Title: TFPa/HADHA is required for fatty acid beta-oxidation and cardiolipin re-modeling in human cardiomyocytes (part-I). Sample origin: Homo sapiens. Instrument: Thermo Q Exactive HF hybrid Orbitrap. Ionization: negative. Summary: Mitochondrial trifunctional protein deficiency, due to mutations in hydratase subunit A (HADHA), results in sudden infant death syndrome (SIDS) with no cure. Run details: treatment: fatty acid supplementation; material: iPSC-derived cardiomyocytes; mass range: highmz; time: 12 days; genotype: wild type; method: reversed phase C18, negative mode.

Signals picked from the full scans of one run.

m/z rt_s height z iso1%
1385.8663 373 1.7e4 1 21
1433.8218 373 1.7e4 1 66
1417.8555 373 1.2e5 1 79
1477.8762 373 6.8e4 1 83
1562.1121 373 5.4e4 1 76
1495.8347 373 2.2e4 1 76
1403.8393 373 7.5e4 1 82
1449.8461 373 4.2e4 1 77
1543.2198 373 3.5e4 1 130
1552.1427 373 2.8e4 - -
1628.1152 373 2.6e4 1 82
1620.1229 373 2.0e4 1 84
1634.1147 373 1.8e4 - -
1437.8462 373 8.5e4 1 81
1451.8606 373 6.2e4 1 66
1554.1254 373 4.9e4 1 76
1589.1295 373 4.4e4 - -
1606.0849 373 3.6e4 1 58
1423.8266 373 3.2e4 1 74
1622.0987 373 2.1e4 1 111
1469.8213 373 1.7e4 1 85
1575.2477 374 4.9e4 1 103
1377.8244 374 6.1e4 1 69
1453.8378 374 4.3e4 1 81
1350.8196 374 2.6e4 1 42
1552.2191 374 2.2e4 1 109
1367.7937 374 2.0e4 1 64
1391.8397 374 7.8e4 1 78
1394.8148 374 2.5e4 - -
1331.8160 374 2.4e4 1 85
1583.2487 374 3.0e4 - -
1427.8175 374 2.6e4 1 82
1601.2673 375 1.9e4 1 110
1584.2500 375 2.1e4 - -
1211.7495 375 2.2e4 - -
1361.8692 376 2.3e4 - -
1212.7533 376 1.9e4 - -
1362.8718 377 1.8e4 - -
1241.7957 377 1.7e4 - -
1572.1336 378 8.7e4 1 95
1602.2246 378 6.3e4 1 102
1609.2645 378 6.2e4 1 109
1586.2443 378 5.6e4 1 110
1640.1029 378 7.7e4 - -
1596.1269 378 7.0e4 1 97
1557.1368 378 6.9e4 - -
1536.1591 378 5.8e4 - -
1566.1837 378 3.4e4 - -
1570.1221 378 2.5e4 - -
1590.1007 378 2.4e4 1 94
1646.1482 378 2.3e4 1 88
1606.1674 378 1.9e4 - -
1680.1002 378 1.8e4 1 89
1702.1194 378 1.7e4 - -
1638.0965 378 8.1e4 - -
1621.1341 378 4.1e4 - -
1614.0938 378 3.0e4 1 77
1625.1934 378 2.2e4 1 92
1623.1406 378 2.1e4 - -
1678.0986 378 2.1e4 - -
1668.1337 378 2.0e4 - -
1575.1524 379 1.2e5 1 100
1664.1370 379 9.5e4 1 99
1657.1286 379 7.0e4 - -
1641.1067 379 4.9e4 1 78
1644.1313 379 4.8e4 - -
1648.1240 379 4.5e4 1 96
1620.1279 379 4.4e4 - -
1287.8612 379 3.5e4 1 87
1622.1416 379 3.1e4 - -
1531.1216 379 2.7e4 - -
1679.1097 379 2.3e4 - -
1624.1917 379 2.3e4 - -
1537.1637 379 2.2e4 - -
1659.1152 379 2.2e4 1 69
1348.8925 379 1.8e4 - -
1639.1019 379 8.4e4 - -
1425.1131 379 5.4e4 - -
1632.1963 379 3.7e4 - -
1738.1266 379 2.9e4 1 103
1427.1219 379 2.9e4 - -
1564.1720 379 2.1e4 1 57
1730.1246 379 2.0e4 1 126
1503.0852 379 1.7e4 - -
1662.1424 379 1.2e5 1 104
1658.1223 379 4.4e4 - -
1569.1211 379 3.2e4 - -
1613.0757 379 2.2e4 - -
1541.2148 379 1.9e4 - -
1725.1079 379 1.7e4 1 67
1656.1280 380 6.6e4 - -
1643.1323 380 6.0e4 - -
1426.1180 380 5.5e4 - -
1277.8915 380 2.0e4 1 81
1542.1965 380 1.8e4 1 76
1633.1972 380 3.7e4 1 70
1636.1224 380 2.8e4 1 99
1617.1107 380 1.9e4 - -
1703.1359 380 1.8e4 - -
1553.2005 380 5.1e4 - -
